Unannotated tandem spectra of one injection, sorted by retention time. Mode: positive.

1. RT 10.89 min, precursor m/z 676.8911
#Product m/z,Abund
200.952,1000
226.952,171
202.953,164
158.963,141
336.924,117
253.090,113
206.003,106
197.971,105
201.964,103
141.164,101
190.925,99
338.983,99
283.113,94
430.899,92

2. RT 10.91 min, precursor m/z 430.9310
#Product m/z,Abund
158.964,1000
226.951,598
90.975,253
159.967,181
373.220,122
360.289,108
248.935,98
429.308,98
164.938,95
165.148,91
160.967,85
428.286,83
429.246,83
226.825,75

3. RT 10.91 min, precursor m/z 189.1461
#Product m/z,Abund
149.119,1000
134.095,863
135.098,470
174.122,255
150.126,171
159.094,168
91.056,157
148.113,157
146.099,152
160.107,142
133.072,123
173.110,123
158.097,118
151.129,110

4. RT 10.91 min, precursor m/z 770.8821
#Product m/z,Abund
226.951,1000
362.926,470
430.916,367
294.941,235
158.965,206
295.933,141
363.924,141
431.926,131
498.897,118
184.078,92
226.990,91
496.102,89
644.414,88
363.203,84

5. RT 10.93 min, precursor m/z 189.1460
#Product m/z,Abund
134.097,1000
149.119,618
174.129,243
160.111,220
106.064,193
132.083,182
150.124,172
173.113,160
135.098,157
119.074,152
148.116,140
172.108,130
171.096,127
159.092,125

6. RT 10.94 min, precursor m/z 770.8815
#Product m/z,Abund
226.953,1000
294.940,873
362.929,479
430.919,435
158.966,294
227.956,131
185.074,127
268.948,127
365.911,127
371.183,127
200.955,123
420.862,121
666.319,121
229.005,119

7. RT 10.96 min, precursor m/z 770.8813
#Product m/z,Abund
226.952,1000
362.924,554
294.938,376
430.915,334
362.435,153
242.931,122
470.291,108
158.959,103
250.836,103
298.913,103
260.956,101
633.460,99
270.980,94
433.016,92

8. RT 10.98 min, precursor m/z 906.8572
#Product m/z,Abund
430.912,1000
226.953,873
362.929,640
498.896,487
566.881,322
634.552,201
902.729,198
721.846,192
447.918,168
564.949,168
90.976,162
384.177,162
216.924,159
227.955,159

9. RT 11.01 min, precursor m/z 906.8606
#Product m/z,Abund
430.913,1000
226.951,559
566.893,462
498.900,397
158.964,363
362.931,324
431.922,321
216.929,180
174.939,167
581.334,167
362.977,159
497.814,157
227.952,154
200.953,151

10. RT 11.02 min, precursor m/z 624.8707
#Product m/z,Abund
226.951,1000
200.953,631
216.925,369
218.919,271
158.965,235
279.150,169
270.976,145
237.116,142
622.399,142
201.957,139
590.351,134
621.366,131
362.936,128
515.456,126

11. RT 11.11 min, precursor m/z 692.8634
#Product m/z,Abund
226.954,1000
216.924,437
200.951,427
352.907,390
337.255,201
163.079,198
335.175,198
557.310,195
284.909,192
345.218,192
379.919,192
313.019,189
354.907,189
416.876,186

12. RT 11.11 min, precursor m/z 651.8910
#Product m/z,Abund
226.954,1000
158.962,419
243.941,280
604.377,175
107.970,159
200.954,156
379.924,156
277.190,153
255.129,145
193.086,137
225.890,131
307.997,129
362.240,129
388.854,126

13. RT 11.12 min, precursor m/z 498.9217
#Product m/z,Abund
158.964,1000
226.953,342
496.578,148
90.975,136
495.568,128
351.235,83
162.942,75
283.119,71
150.124,69
497.211,69
387.150,66
161.039,65
310.146,62
228.958,61

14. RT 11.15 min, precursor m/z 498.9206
#Product m/z,Abund
158.963,1000
226.951,726
496.578,216
349.162,102
239.961,95
295.157,92
495.569,89
92.979,87
190.099,87
497.230,86
159.969,84
497.314,84
90.976,83
294.938,78

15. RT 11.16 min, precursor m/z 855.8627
#Product m/z,Abund
226.953,1000
447.902,432
514.890,432
379.920,377
446.908,374
311.014,310
336.928,296
311.916,271
294.945,255
243.943,249
242.939,247
582.878,208
853.609,205
270.988,180

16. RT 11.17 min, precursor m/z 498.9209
#Product m/z,Abund
158.963,1000
226.951,218
496.574,189
495.559,102
90.975,96
292.169,71
222.073,64
459.289,64
217.116,59
200.945,57
399.237,57
279.199,53
281.001,53
295.078,52

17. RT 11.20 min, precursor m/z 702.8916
#Product m/z,Abund
226.951,1000
362.923,224
294.939,202
158.966,119
430.914,102
200.949,93
227.954,56
243.937,54
584.517,54
472.384,49
567.893,48
671.379,45
631.825,44
700.661,44

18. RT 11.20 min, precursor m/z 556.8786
#Product m/z,Abund
226.946,1000
216.923,481
162.940,405
200.951,399
158.965,354
213.108,196
385.272,190
294.927,184
457.230,177
352.265,165
420.357,165
405.825,152
217.086,149
218.923,149

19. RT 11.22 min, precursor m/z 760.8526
#Product m/z,Abund
420.882,1000
226.952,766
352.898,617
346.203,380
158.963,369
362.923,336
472.906,329
345.199,264
401.271,261
486.907,224
90.972,220
216.921,220
540.865,214
488.866,210

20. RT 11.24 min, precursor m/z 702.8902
#Product m/z,Abund
226.951,1000
158.962,554
362.925,248
294.939,181
430.917,155
123.036,87
489.889,78
90.982,77
328.924,73
478.886,72
226.882,70
500.397,64
134.998,63
227.953,63

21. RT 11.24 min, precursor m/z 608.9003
#Product m/z,Abund
200.951,1000
336.924,235
226.945,149
270.969,140
268.940,110
158.962,102
266.988,87
606.389,84
140.961,83
123.120,81
90.997,77
235.131,77
271.085,77
335.234,75

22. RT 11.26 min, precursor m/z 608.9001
#Product m/z,Abund
200.952,1000
226.953,205
351.291,139
310.953,134
336.926,132
268.956,130
201.950,116
278.986,116
337.925,114
434.892,114
394.305,112
607.286,112
250.167,109
362.926,109

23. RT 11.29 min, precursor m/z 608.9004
#Product m/z,Abund
200.951,1000
336.936,237
201.955,143
270.973,119
256.958,106
439.320,106
385.273,98
447.917,90
353.204,88
230.050,80
268.930,75
158.963,74
335.180,74
218.914,70

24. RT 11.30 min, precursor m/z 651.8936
#Product m/z,Abund
226.952,1000
243.945,379
227.954,313
158.964,311
531.890,218
256.965,188
237.152,173
421.297,170
430.922,170
265.962,161
328.910,161
294.945,158
423.166,152
649.471,152

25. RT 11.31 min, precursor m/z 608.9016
#Product m/z,Abund
200.953,1000
226.953,188
336.927,140
228.950,123
270.974,116
135.006,103
589.393,100
158.965,98
320.858,98
591.255,94
268.967,92
407.275,92
107.966,89
148.981,87

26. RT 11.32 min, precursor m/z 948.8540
#Product m/z,Abund
226.951,1000
676.875,354
608.869,312
540.897,279
879.305,208
744.848,205
774.831,192
838.821,192
158.964,185
744.910,182
838.867,175
789.821,172
813.771,166
809.813,162

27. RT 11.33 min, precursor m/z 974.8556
#Product m/z,Abund
430.915,1000
226.952,832
702.853,382
362.930,361
498.905,349
294.934,306
566.885,299
634.876,258
158.961,209
363.925,172
436.863,147
279.236,143
703.549,140
699.785,133

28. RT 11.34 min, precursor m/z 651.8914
#Product m/z,Abund
226.951,1000
243.940,514
294.949,230
265.965,192
311.924,192
349.232,188
550.833,176
312.968,172
310.905,163
320.851,163
247.922,160
349.191,160
379.922,160
336.917,156

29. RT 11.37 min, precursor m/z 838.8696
#Product m/z,Abund
430.911,1000
362.927,657
226.951,443
294.939,350
498.895,284
184.075,194
158.963,180
349.961,106
472.886,104
467.196,95
136.011,94
227.951,94
398.105,92
566.886,92

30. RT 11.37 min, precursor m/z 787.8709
#Product m/z,Abund
226.949,1000
378.908,513
158.968,336
243.940,336
447.914,327
430.914,247
448.908,240
227.961,221
595.496,218
378.881,208
446.902,208
294.931,202
651.542,202
362.925,196

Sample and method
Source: Acropora yongei
MS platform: maXis
Material: coral tissue extract
Extract: 70% methanol
Method: C18 UPLC, positive ESI, maXis Q-TOF
Project: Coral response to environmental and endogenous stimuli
